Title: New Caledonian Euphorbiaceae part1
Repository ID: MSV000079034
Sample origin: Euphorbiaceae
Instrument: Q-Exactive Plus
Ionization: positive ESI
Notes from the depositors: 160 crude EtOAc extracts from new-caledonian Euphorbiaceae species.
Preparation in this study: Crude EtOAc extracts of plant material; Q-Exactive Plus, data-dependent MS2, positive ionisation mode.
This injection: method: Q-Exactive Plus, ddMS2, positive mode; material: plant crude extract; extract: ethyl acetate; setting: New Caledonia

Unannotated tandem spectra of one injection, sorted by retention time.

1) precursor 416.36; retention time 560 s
MZ  height
151.0755  999
150.0677  305
191.1068  274
177.0911  136
152.0792  90
416.3649  81
57.0707  71
71.0862  58
205.1222  58
163.0755  50
149.0963  47
69.0706  33
85.1017  32
135.0805  31

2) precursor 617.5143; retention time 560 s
MZ  height
81.0704  999
95.0859  919
67.0548  635
109.1014  517
121.1014  475
93.0702  474
83.0861  448
69.0704  445
135.1170  401
119.0857  341
107.0858  334
147.1165  279
149.1323  278
97.1016  275

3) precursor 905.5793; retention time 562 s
MZ  height
627.2812  999
567.2609  957
626.2740  282
595.2555  209
568.2642  186
628.2844  172
493.2221  80
494.2284  54
596.2614  51
64.0390  49
507.2415  46
566.2486  44
553.2441  33

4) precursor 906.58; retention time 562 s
MZ  height
567.2610  999
627.2808  870
568.2642  504
628.2849  498
626.2737  268
595.2565  195
596.2588  125
493.2238  86
494.2293  82
507.2402  62
629.2902  51
569.2724  50
535.2354  46
495.2341  39

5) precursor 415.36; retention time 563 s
MZ  height
151.0754  999
191.1066  251
177.0910  209
150.0676  143
205.1227  78
57.0706  77
71.0862  69
152.0823  45
149.0962  40
85.1017  35
163.0755  35
69.0705  32

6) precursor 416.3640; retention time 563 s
MZ  height
151.0752  999
150.0674  280
191.1064  272
177.0908  120
152.0799  80
416.3643  73
205.1224  45
57.0706  40
163.0752  31
71.0861  31

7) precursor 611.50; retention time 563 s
MZ  height
165.0909  999
166.0943  407
111.0443  193
181.1221  140
203.1064  85
217.1221  75
163.1114  71
182.1255  66
204.1101  52
57.0705  51
135.1168  49
112.0473  43
95.0858  42
71.0861  40

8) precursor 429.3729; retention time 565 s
MZ  height
165.0910  999
203.1066  280
57.0706  203
177.0911  157
71.0862  147
205.1228  139
163.1116  138
191.1064  124
149.0963  121
85.1016  91
166.0945  85
204.1106  79
95.0858  73
81.0704  71

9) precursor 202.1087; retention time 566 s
MZ  height
161.0820  999
120.0556  157
202.1111  97
179.0924  60
93.0451  59
121.0641  54
64.0383  48
162.0866  47
79.0295  46
134.0713  40
64.0421  39
145.1014  31

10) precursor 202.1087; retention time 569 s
MZ  height
161.0821  999
120.0557  163
202.1089  135
93.0449  59
179.0926  51
79.0295  43
162.0858  42
121.0637  34
159.1171  32

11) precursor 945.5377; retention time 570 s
MZ  height
867.5048  999
895.5005  370
868.5071  295
503.2438  263
515.2447  182
533.2563  159
896.5049  149
607.2915  142
459.2155  139
531.2380  126
559.2343  117
605.2732  114
485.2346  112
633.2789  108

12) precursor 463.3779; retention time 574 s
MZ  height
177.0907  999
57.0705  563
69.0704  541
139.0752  534
71.0860  461
83.0859  419
445.3666  359
137.0594  337
151.0754  279
95.0856  276
97.1014  271
165.0544  263
179.0699  255
81.0703  217
